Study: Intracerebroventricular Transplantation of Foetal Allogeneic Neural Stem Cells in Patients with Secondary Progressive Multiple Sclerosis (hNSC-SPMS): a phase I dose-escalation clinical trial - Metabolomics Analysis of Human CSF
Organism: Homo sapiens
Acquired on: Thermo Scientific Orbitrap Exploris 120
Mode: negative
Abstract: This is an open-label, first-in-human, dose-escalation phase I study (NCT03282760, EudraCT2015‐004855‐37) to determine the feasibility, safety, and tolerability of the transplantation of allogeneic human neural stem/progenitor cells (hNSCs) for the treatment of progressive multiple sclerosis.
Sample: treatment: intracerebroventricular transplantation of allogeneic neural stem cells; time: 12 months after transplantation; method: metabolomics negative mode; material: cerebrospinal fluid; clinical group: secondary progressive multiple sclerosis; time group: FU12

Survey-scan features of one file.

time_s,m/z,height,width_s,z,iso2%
134,587.4714,3.7e6,1,1,-
134,329.0735,2.5e6,1,-,-
134,171.1391,2.0e6,1,-,-
135,313.0783,1.3e9,1,1,15
135,91.0221,2.5e8,1,1,3
135,297.0472,1.7e8,1,1,13
135,349.0551,6.3e7,1,-,-
135,298.0466,3.0e7,1,1,8
135,351.0521,2.8e7,1,-,-
135,165.0409,2.7e7,1,1,5
135,316.0743,2.2e7,1,1,-
135,92.0216,1.2e7,1,-,-
135,350.0540,1.0e7,1,1,47
135,315.0583,9.9e6,1,-,-
135,317.0723,8.2e6,1,-,-
135,373.0452,7.7e6,1,-,-
135,74.9908,7.4e6,1,-,-
135,359.0839,4.0e6,1,-,-
135,93.0013,3.2e6,1,-,-
135,149.0094,3.1e6,1,-,-
135,353.0489,2.9e6,1,-,-
135,166.0405,2.6e6,1,-,-
135,173.0252,1.9e6,1,-,-
135,134.8648,1.8e6,9,-,-
136,209.0127,4.0e6,1,-,-
136,501.0514,2.9e6,2,1,58
136,341.1740,2.7e6,5,-,-
136,447.0640,1.7e6,3,-,-
136,171.1391,5.6e7,1,1,-
136,299.0265,1.8e7,1,-,-
136,501.4345,1.0e7,1,1,-
136,300.0257,3.4e6,1,-,-
136,375.0245,3.3e6,2,1,15
136,301.0232,2.4e6,1,-,-
136,391.3060,2.2e6,7,1,-
136,579.4120,1.8e6,1,-,-
136,253.1421,1.7e6,1,-,-
136,561.2229,6.2e6,1,-,-
136,117.9287,3.8e6,3,-,-
137,389.0764,1.7e8,1,1,17
137,449.0976,1.1e8,1,1,17
137,425.0532,6.3e7,1,1,50
137,435.0820,2.7e7,1,1,16
137,599.0603,1.4e7,1,1,29
137,452.0722,1.4e7,1,1,14
137,671.0999,1.2e7,1,1,-
137,377.0038,5.4e6,1,-,-
137,521.0828,5.3e6,1,1,23
137,429.0466,4.0e6,1,-,-
137,509.0645,2.3e6,1,-,-
137,317.0370,1.7e6,1,-,-
137,393.0703,1.5e6,1,-,-
137,433.0664,4.1e6,1,1,-
137,223.0283,1.2e8,1,1,10
137,224.0280,1.8e7,1,1,7
137,241.0389,2.6e6,1,1,14
138,313.0784,1.6e8,1,1,13
138,373.0995,3.3e7,1,1,13
138,349.0550,3.0e7,1,-,-
138,351.0521,1.4e7,1,-,-
138,359.0839,1.2e7,1,1,15
138,627.1642,6.2e6,1,1,31
138,350.0539,4.8e6,1,-,-
138,316.0740,2.4e6,1,-,-
138,352.0512,2.2e6,1,-,-
138,499.0721,2.2e6,1,1,53
138,447.0640,2.2e6,1,1,19
138,627.1461,2.1e6,3,-,-
138,353.0490,1.5e6,1,-,-
138,635.0369,2.6e6,1,1,75
138,431.0326,2.6e6,2,1,22
138,367.2129,1.5e6,1,1,-
138,535.0984,2.5e7,3,1,26
138,625.1486,6.9e6,3,1,-
138,661.1254,5.0e6,2,1,67
138,688.1443,1.9e6,2,1,35
139,433.0664,3.7e6,1,-,-
139,419.0507,1.5e6,1,-,-
139,373.0452,2.6e7,1,1,17
139,409.0219,4.6e6,1,1,51
140,185.1547,1.7e6,1,-,-
140,485.0200,1.6e6,1,1,45
141,433.0663,3.3e7,1,1,17
141,409.0219,1.3e7,1,1,48
141,419.0507,6.2e6,1,1,18
141,373.0451,3.9e7,1,1,17
141,743.1393,1.1e7,2,1,46
141,185.1547,3.0e6,1,1,-
141,671.0999,2.9e6,2,1,42
141,779.1159,1.9e6,2,1,83
142,233.1547,5.0e6,1,1,-
142,523.0622,1.7e6,1,1,20
142,365.2647,4.2e6,6,-,-
142,333.2284,3.3e6,1,-,-
143,433.3171,3.3e6,1,1,-
143,409.2726,2.0e6,1,1,35
143,165.0408,7.1e8,1,1,7
143,423.0739,1.5e8,1,1,50
143,166.0405,7.1e7,1,1,3
143,149.0096,5.5e7,1,1,7
143,225.0620,2.3e7,1,1,7
143,427.0673,9.7e6,1,1,5
143,447.0640,8.4e6,1,1,16
143,117.9287,6.8e6,17,-,-
143,467.2866,6.8e6,21,-,-
143,150.0092,5.7e6,1,-,-
143,299.0265,5.0e6,2,-,-
143,141.0169,2.9e6,14,-,-
143,433.1028,2.7e6,1,1,19
143,226.0616,2.2e6,1,-,-
143,211.0464,1.7e6,1,-,-
143,118.9269,1.6e6,14,-,-
144,431.3014,3.0e6,1,1,-
144,407.2573,1.9e6,1,-,-
144,373.0451,4.4e7,1,1,17
144,499.0720,2.1e7,1,1,51
144,463.0954,7.2e6,1,1,24
144,301.0057,6.6e6,1,-,-
144,526.0910,5.1e6,1,1,23
144,433.0665,1.9e6,1,-,-
144,503.0652,1.7e6,1,-,-
144,523.1164,1.5e6,1,-,-
145,449.0432,3.8e7,1,1,20
145,575.0701,3.3e7,1,1,58
145,521.0829,1.8e7,1,1,26
145,377.0037,9.4e6,1,1,15
145,602.0891,8.3e6,1,1,31
145,509.0645,5.4e6,1,1,20
145,579.0635,3.6e6,1,1,10
145,599.1146,2.7e6,1,1,26
145,304.9643,2.7e6,1,-,-
145,657.0295,2.4e6,1,1,51
145,585.0988,1.6e6,1,1,-
145,403.0921,1.4e7,1,1,18
145,599.0603,5.2e6,1,1,29
145,635.0370,3.4e6,1,1,59
145,439.0689,3.2e6,1,1,49
145,463.1134,2.3e6,1,1,-
145,581.1040,1.5e6,1,1,27
145,721.1465,2.9e7,3,-,-
145,746.1682,9.1e6,3,1,41
145,723.1441,8.1e6,3,-,-
145,729.1781,6.9e6,3,1,46
145,225.0251,3.0e6,3,1,-
145,145.9631,2.2e6,24,-,-
146,313.0785,1.1e8,3,1,14
146,239.0596,7.1e7,3,1,11
146,314.0775,1.8e7,3,1,12
146,240.0593,1.1e7,3,1,7
146,224.0279,4.0e6,3,1,8
146,743.1938,1.5e6,2,1,41
146,250.1448,1.5e6,1,-,-
146,91.0221,2.1e7,3,1,3
146,722.1468,1.5e7,3,-,-
146,298.0465,4.3e6,2,1,9
146,299.0264,3.5e6,1,-,-
146,315.0580,1.8e6,2,-,-
147,719.1491,3.9e7,3,1,-
147,223.0283,2.7e7,3,1,-
147,449.0433,2.1e7,1,-,-
147,297.0472,2.0e7,2,1,16
147,377.0037,4.9e6,1,-,-
147,451.0397,4.2e6,1,-,-
147,602.0892,4.2e6,1,-,-
147,522.0826,4.2e6,1,-,-
147,724.1438,3.1e6,3,-,-
147,578.0673,3.1e6,1,-,-
147,509.0645,3.0e6,1,-,-
147,158.9391,3.0e6,27,-,-
147,599.1146,1.6e6,1,-,-
147,445.3535,2.0e6,2,1,-
147,373.0452,1.8e7,1,-,-
147,499.0721,5.2e6,1,1,60
147,374.0440,4.1e6,1,1,13
147,375.0421,2.9e6,1,1,-
147,301.0058,2.8e6,1,-,-
147,463.0954,2.8e6,1,-,-
147,526.0911,2.1e6,1,1,23
147,407.2569,1.7e6,1,-,-
148,199.1704,3.4e6,1,1,-
148,447.1184,5.9e6,3,1,16
149,297.0471,3.4e7,2,-,-
149,298.0467,5.6e6,2,1,11
149,315.0578,2.3e6,2,-,-
149,423.0739,1.2e7,2,1,49
149,299.0441,4.4e6,2,1,6
149,389.3092,4.3e7,6,1,-
149,387.0972,1.1e7,1,1,16
149,447.0640,1.0e7,3,1,-
149,375.2936,4.3e6,6,1,-
149,305.1974,2.4e6,6,-,-
149,225.0076,1.8e6,3,-,-
150,483.0408,3.6e6,2,1,56
150,507.0852,2.6e6,2,1,-
150,449.0605,2.1e6,3,-,-
151,519.1036,2.1e6,3,1,-
151,225.1860,2.8e6,1,1,-
151,365.2647,3.7e6,6,1,34
152,361.2595,1.2e7,1,1,-
152,635.0369,4.5e6,1,1,60
